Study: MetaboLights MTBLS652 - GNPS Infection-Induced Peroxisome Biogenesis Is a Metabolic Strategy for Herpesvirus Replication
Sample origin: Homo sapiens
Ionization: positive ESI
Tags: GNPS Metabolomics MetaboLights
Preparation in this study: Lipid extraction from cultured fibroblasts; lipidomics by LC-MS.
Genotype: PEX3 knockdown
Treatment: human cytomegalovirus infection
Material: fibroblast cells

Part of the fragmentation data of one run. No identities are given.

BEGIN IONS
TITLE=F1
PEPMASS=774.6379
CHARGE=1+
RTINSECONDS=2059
293.333 5
327.245 14
367.333 4
387.973 10
389.956 8
407.880 8
488.300 11
633.380 100
644.865 7
656.917 6
663.137 9
667.917 6
681.583 5
697.223 12
712.371 12
727.938 32
729.688 23
731.407 76
732.376 11
753.955 10
756.167 7
763.406 32
END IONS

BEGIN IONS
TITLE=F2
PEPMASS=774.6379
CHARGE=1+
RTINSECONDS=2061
294.957 20
369.124 11
390.128 10
448.451 13
473.923 22
492.451 12
518.845 34
610.043 11
618.630 15
633.291 39
643.898 30
652.459 18
657.524 23
689.008 25
712.471 11
715.365 15
728.305 10
731.233 100
742.528 11
753.447 12
755.193 16
757.546 12
END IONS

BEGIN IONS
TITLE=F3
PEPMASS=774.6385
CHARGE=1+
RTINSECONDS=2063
248.215 6
306.083 3
357.039 5
428.833 4
467.250 3
518.702 10
585.500 3
610.876 8
631.126 6
633.371 44
667.783 8
675.305 10
695.333 3
706.282 6
711.703 8
713.250 3
717.083 3
727.997 30
731.368 100
738.250 3
756.535 31
765.620 7
END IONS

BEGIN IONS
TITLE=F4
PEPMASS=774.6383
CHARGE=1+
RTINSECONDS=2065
306.867 11
342.857 10
368.797 18
371.198 15
450.027 13
506.250 7
547.708 10
633.404 100
634.947 13
639.167 8
646.371 21
657.167 8
676.113 19
686.207 24
691.167 6
704.453 22
713.633 11
728.302 18
731.341 86
738.036 23
755.124 10
756.131 26
END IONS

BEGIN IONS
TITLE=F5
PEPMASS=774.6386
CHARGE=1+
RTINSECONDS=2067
327.137 13
369.967 18
419.043 13
428.868 19
492.293 13
552.537 20
572.550 15
612.142 17
631.393 31
632.053 16
633.390 100
650.289 13
660.383 24
711.094 14
716.531 15
728.470 17
731.456 60
732.455 23
754.777 22
756.425 48
757.448 15
761.798 20
END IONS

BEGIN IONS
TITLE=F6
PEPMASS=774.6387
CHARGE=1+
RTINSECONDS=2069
295.157 17
299.289 9
355.027 18
424.706 6
506.096 10
518.626 7
548.281 8
580.217 7
601.333 5
631.704 14
632.629 7
633.352 100
659.203 13
660.693 9
667.167 15
695.833 5
706.417 5
710.952 7
727.917 5
731.404 39
755.374 10
756.351 39
END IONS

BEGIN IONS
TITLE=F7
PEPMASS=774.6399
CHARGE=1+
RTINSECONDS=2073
249.173 10
370.865 7
432.167 4
545.875 9
589.206 6
612.369 8
630.447 11
633.321 100
644.628 11
662.380 7
675.449 7
679.780 8
689.198 15
711.153 19
715.860 9
717.173 12
731.185 15
755.547 8
756.321 35
757.071 48
757.700 11
764.678 18
END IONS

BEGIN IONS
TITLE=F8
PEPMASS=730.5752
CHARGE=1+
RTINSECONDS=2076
294.199 13
339.096 20
364.190 3
391.480 2
392.118 100
420.116 7
712.254 8
END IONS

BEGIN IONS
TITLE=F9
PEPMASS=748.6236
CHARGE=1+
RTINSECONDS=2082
283.125 6
387.118 7
430.763 14
432.108 10
465.940 8
475.197 9
490.873 7
491.946 7
499.958 9
505.252 11
563.534 9
566.767 14
604.192 7
607.321 56
607.866 11
639.807 7
648.834 14
681.852 18
683.111 7
714.797 23
729.585 23
730.585 100
END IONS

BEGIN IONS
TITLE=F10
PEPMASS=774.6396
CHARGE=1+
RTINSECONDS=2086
284.917 3
294.702 8
296.711 4
369.218 5
370.711 10
415.968 7
476.288 5
525.617 8
572.843 12
576.448 9
598.700 5
612.167 3
627.366 5
633.406 100
689.201 4
696.036 5
708.781 4
711.457 5
714.325 9
738.478 8
745.133 7
756.408 40
END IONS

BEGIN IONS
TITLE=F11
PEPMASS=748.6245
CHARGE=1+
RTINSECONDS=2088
329.046 14
417.331 12
429.456 18
430.356 12
431.942 46
466.212 17
491.220 14
525.460 11
549.538 13
577.508 10
607.335 100
620.372 11
633.689 14
640.734 40
648.945 54
659.958 17
662.962 12
681.940 87
719.530 16
729.378 10
730.433 89
731.073 64
END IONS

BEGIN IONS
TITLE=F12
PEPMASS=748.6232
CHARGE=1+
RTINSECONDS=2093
321.117 9
333.250 4
345.370 7
370.250 3
414.945 6
416.796 4
428.707 5
430.982 20
431.774 16
490.949 5
491.887 6
510.379 6
598.782 5
605.292 11
607.388 58
631.207 5
649.139 20
681.886 49
682.955 12
698.917 14
730.023 29
730.574 100
END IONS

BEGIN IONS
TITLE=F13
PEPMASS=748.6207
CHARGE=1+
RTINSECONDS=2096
339.755 21
360.884 9
383.196 14
385.383 8
431.975 9
432.801 14
456.953 9
491.796 8
492.859 32
606.461 15
607.399 71
610.708 8
617.533 16
630.510 16
639.295 12
649.127 8
682.176 13
683.050 12
684.050 13
714.522 19
730.291 100
730.863 18
END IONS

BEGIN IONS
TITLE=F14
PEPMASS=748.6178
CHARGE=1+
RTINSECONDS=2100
222.941 10
283.076 19
317.081 13
342.875 15
354.955 12
400.039 7
411.276 13
431.887 8
536.917 4
563.417 4
583.250 4
607.342 66
608.034 8
613.546 7
627.444 8
631.373 6
649.352 10
660.821 18
681.827 10
688.583 5
729.496 23
730.428 100
END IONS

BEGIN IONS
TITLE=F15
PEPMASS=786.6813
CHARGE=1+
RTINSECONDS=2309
341.300 3
390.201 10
391.165 10
392.297 2
446.164 6
447.231 11
448.357 9
474.968 3
606.673 9
624.269 100
645.498 24
727.548 2
768.441 14
769.143 3
END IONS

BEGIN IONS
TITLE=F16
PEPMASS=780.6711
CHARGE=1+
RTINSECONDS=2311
227.036 5
250.132 41
264.315 100
354.391 6
391.998 7
420.291 13
563.696 5
599.997 19
600.549 53
602.299 28
618.166 21
644.036 8
668.377 5
716.030 7
722.785 6
730.702 7
734.046 8
737.299 49
741.712 5
744.187 11
762.790 9
763.381 12
END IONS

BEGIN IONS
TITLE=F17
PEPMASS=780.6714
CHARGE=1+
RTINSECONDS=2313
250.191 49
264.080 100
420.385 8
525.250 3
575.365 6
600.249 74
602.573 19
617.113 3
618.180 19
618.738 22
638.383 3
645.237 4
646.045 2
668.706 2
681.041 8
696.034 5
717.282 7
737.251 50
751.237 10
762.855 21
763.381 3
END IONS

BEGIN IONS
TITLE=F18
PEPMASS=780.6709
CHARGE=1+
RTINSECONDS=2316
250.102 29
264.145 100
307.203 3
354.274 7
368.174 7
444.282 3
478.446 3
534.549 4
600.217 79
602.381 44
618.315 41
627.084 4
681.244 4
699.621 4
701.706 3
733.849 5
736.677 5
737.405 17
750.544 4
759.607 4
762.583 11
763.287 13
END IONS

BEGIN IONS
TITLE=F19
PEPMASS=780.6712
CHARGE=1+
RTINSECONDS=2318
250.211 24
264.141 100
354.176 9
453.152 5
492.872 2
600.203 58
602.300 18
605.366 2
618.148 11
618.699 2
663.268 3
681.743 4
699.115 2
702.123 3
721.426 3
736.364 2
737.316 37
763.242 10
END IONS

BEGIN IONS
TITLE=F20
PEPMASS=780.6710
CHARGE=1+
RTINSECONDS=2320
250.233 31
264.125 100
386.465 2
420.243 5
458.533 3
577.288 3
599.670 6
600.291 65
602.615 19
609.864 2
618.366 17
632.393 3
647.396 5
662.864 3
721.057 3
733.713 6
734.677 5
736.765 11
737.315 24
744.142 4
763.096 4
763.745 3
END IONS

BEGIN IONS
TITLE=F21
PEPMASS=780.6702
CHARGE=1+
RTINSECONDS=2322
250.127 39
264.152 100
325.711 3
354.367 12
392.451 3
417.378 3
481.545 3
509.248 5
600.336 69
602.556 29
618.118 32
638.886 2
657.453 2
680.921 7
681.920 9
716.741 4
721.381 3
733.832 6
737.219 40
743.886 11
761.789 4
762.435 3
END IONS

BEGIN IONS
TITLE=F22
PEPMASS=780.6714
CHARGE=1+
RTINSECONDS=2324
250.026 40
264.217 88
282.294 5
354.406 17
443.957 4
478.862 3
499.297 5
502.208 3
521.466 3
537.847 13
585.369 4
592.201 6
600.187 100
602.374 39
618.363 61
639.286 8
665.699 5
681.005 13
737.273 37
744.370 10
762.520 12
763.198 8
END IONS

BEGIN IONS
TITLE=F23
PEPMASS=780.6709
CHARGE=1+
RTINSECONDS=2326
250.196 25
264.111 100
354.302 3
445.416 4
463.279 3
483.366 3
493.276 3
496.943 3
540.365 3
543.189 3
588.443 7
600.220 61
602.399 15
618.209 33
679.116 3
684.904 4
707.709 5
734.347 4
736.833 9
737.349 35
744.782 4
762.549 5
END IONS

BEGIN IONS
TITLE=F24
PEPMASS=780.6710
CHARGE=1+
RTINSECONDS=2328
250.225 37
264.136 100
309.085 7
332.304 3
368.166 5
395.117 4
435.126 4
478.207 4
576.949 6
600.305 74
602.431 20
618.210 47
650.137 4
680.789 4
717.454 4
721.082 5
734.448 3
736.366 4
737.295 42
743.800 4
744.365 9
762.862 4
END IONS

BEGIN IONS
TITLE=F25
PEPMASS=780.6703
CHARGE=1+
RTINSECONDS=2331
250.083 5
264.260 90
278.263 6
383.028 3
481.207 3
599.282 6
600.283 71
602.322 13
618.446 7
645.003 6
656.380 4
663.706 5
681.606 13
684.052 3
714.378 5
734.552 4
737.311 100
744.156 29
745.214 3
750.528 5
751.376 4
763.327 6
END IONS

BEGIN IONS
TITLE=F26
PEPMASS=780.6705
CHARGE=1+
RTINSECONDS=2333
250.160 18
264.133 100
419.994 3
557.536 3
599.823 13
600.392 37
602.486 17
607.906 4
618.389 34
627.122 3
628.976 3
634.442 3
646.968 5
652.453 5
707.504 3
720.943 3
734.006 13
736.040 4
737.169 43
744.037 8
744.894 4
762.482 6
END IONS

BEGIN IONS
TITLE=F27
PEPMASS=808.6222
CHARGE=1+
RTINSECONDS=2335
350.231 14
361.068 11
420.129 3
448.166 100
448.695 4
763.253 2
790.385 9
END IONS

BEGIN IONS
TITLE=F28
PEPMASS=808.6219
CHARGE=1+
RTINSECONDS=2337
350.299 13
361.060 11
448.153 100
790.394 9
END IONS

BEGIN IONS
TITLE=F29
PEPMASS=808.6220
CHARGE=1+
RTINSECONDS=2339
350.239 11
361.126 13
448.171 100
790.287 8
END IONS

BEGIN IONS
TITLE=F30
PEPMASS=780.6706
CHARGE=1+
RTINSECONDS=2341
250.232 5
264.199 100
278.091 4
278.697 4
386.134 3
429.118 7
465.966 4
536.536 4
577.974 4
599.446 6
600.257 20
602.330 8
618.262 22
631.030 4
652.471 4
663.529 8
689.291 4
721.241 8
737.188 72
737.779 5
744.158 10
762.631 5
END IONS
